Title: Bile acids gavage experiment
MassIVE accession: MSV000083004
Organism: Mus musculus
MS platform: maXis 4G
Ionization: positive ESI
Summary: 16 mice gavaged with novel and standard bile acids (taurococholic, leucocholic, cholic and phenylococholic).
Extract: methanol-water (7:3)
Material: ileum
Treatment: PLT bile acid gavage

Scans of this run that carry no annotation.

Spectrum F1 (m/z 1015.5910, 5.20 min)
129.1019(49)  159.0898(59)  249.1857(47)  462.2713(387)  463.2614(92)  464.2803(1000)  465.2820(284)  466.2767(49)  480.2750(284)  481.2810(93)  482.2926(414)  483.2913(110)  484.2974(132)  498.1797(50)  498.2870(278)  499.3007(84)  500.2146(59)  500.3049(363)  501.3092(221)  502.2989(64)  504.2745(47)  516.2939(136)  522.2867(167)  538.2513(64)  544.2563(135)  545.2715(126)  560.2597(52)  606.2421(50)

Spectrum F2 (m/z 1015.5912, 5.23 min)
353.1780(54)  376.2214(56)  458.2188(60)  462.2663(189)  463.2709(118)  464.2822(1000)  465.2870(338)  480.2771(243)  481.2796(52)  482.2909(566)  483.2861(80)  498.2886(276)  499.2903(99)  500.3007(465)  501.3070(117)  504.2838(62)  516.3014(102)  517.3127(62)  522.2892(94)  523.2911(63)  539.2663(53)  544.2705(170)  560.2648(70)  561.2576(54)  562.2875(50)  854.5103(51)  987.0759(51)  999.6121(58)

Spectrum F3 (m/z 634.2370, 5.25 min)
93.0761(79)  132.0784(86)  147.0734(68)  159.1198(71)  177.0602(72)  178.0599(94)  195.9705(65)  199.1517(69)  223.0920(90)  227.1358(83)  285.9829(66)  309.0241(71)  354.2339(68)  408.2233(80)  441.2846(66)  455.3282(77)  463.2897(67)  537.2510(74)  538.2506(1000)  539.2558(780)  540.2506(93)  541.2438(87)  542.2455(88)  554.2404(274)  556.2591(412)  557.2614(123)  561.2744(77)  572.2496(89)

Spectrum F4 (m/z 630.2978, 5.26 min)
83.0699(39)  160.0955(44)  177.0576(51)  181.1269(57)  183.1273(40)  184.0683(40)  206.1077(42)  213.0880(45)  222.1905(39)  284.2148(42)  330.1572(40)  359.0875(41)  375.1612(40)  455.3037(110)  462.2574(44)  520.2393(52)  538.2519(1000)  539.2540(229)  540.2487(93)  541.2557(63)  554.2400(102)  556.2620(277)  557.2700(72)  558.2622(45)  559.2518(57)  560.2636(72)  594.3254(41)  628.3538(46)

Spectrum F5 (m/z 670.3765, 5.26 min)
85.0329(53)  113.0277(30)  123.0483(45)  141.0208(46)  144.1052(43)  305.2465(34)  333.2408(402)  334.2431(85)  435.2706(139)  436.2771(37)  494.3457(1000)  495.3496(288)  496.3495(72)  670.3790(241)

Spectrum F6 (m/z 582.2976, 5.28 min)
86.1022(78)  129.0689(105)  155.1242(64)  157.0994(388)  169.1330(90)  177.0572(90)  186.0901(73)  299.1358(74)  301.0759(98)  302.0746(80)  373.2652(71)  404.2088(64)  463.2766(73)  475.2458(60)  538.2498(1000)  539.2548(344)  540.2504(219)  541.2533(80)  542.2406(77)  554.2430(99)  555.2352(70)  556.2578(282)  557.2606(211)  558.2512(139)  561.2614(64)  570.2230(70)  579.3544(94)  580.3464(73)

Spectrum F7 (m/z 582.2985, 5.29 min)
84.0489(79)  129.1065(91)  135.0064(64)  157.1003(367)  161.0396(64)  184.0711(69)  186.0838(74)  225.1152(67)  229.1280(77)  293.1307(67)  297.1208(72)  299.1429(86)  306.1559(80)  353.2263(68)  510.7961(64)  520.2309(91)  521.1991(79)  522.2416(83)  530.3209(71)  538.2493(1000)  539.2560(688)  540.2643(230)  541.2445(69)  556.2574(499)  557.2678(312)  558.2599(222)  560.2504(105)  580.3438(95)

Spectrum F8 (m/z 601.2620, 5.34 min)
110.0695(59)  120.0654(70)  161.1319(64)  187.1519(57)  214.1387(79)  215.1386(78)  232.1727(158)  243.2048(61)  271.2026(74)  284.1598(61)  285.1184(78)  298.1347(66)  299.1375(1000)  300.1407(133)  303.1306(82)  321.1286(68)  367.1323(78)  464.2663(62)  519.2126(61)  524.1870(60)  527.2732(60)  531.2061(95)  534.2168(108)  536.2358(91)  538.2391(58)  539.2421(103)  554.2496(302)  599.2993(93)

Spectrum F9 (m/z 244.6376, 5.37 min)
91.0585(316)  93.0740(347)  95.0881(332)  97.9711(287)  105.0739(690)  107.0907(1000)  119.0910(304)  129.0732(305)  131.0888(433)  133.1042(259)  144.0958(326)  145.1041(635)  146.1098(251)  157.1030(273)  159.1186(355)  170.0790(286)  173.1357(251)  186.1402(299)  193.0385(415)  195.0529(299)  197.1114(254)  197.1320(302)  203.0601(354)  206.1210(375)  207.0550(295)  224.1271(390)  239.1000(257)  239.1839(292)

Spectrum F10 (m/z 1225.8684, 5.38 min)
355.2616(97)  373.2717(405)  374.2758(101)  391.2820(54)  781.5601(31)  799.5715(144)  800.5746(77)  817.5826(1000)  818.5853(731)  819.5880(199)

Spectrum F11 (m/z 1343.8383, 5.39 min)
839.5645(1000)  840.5677(526)  841.5696(140)

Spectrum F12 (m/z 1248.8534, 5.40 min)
373.2733(32)  426.3203(56)  427.3240(53)  431.2747(410)  432.2793(101)  817.5835(36)  818.5839(84)  819.5908(60)  839.5640(1000)  840.5685(540)  841.5691(153)
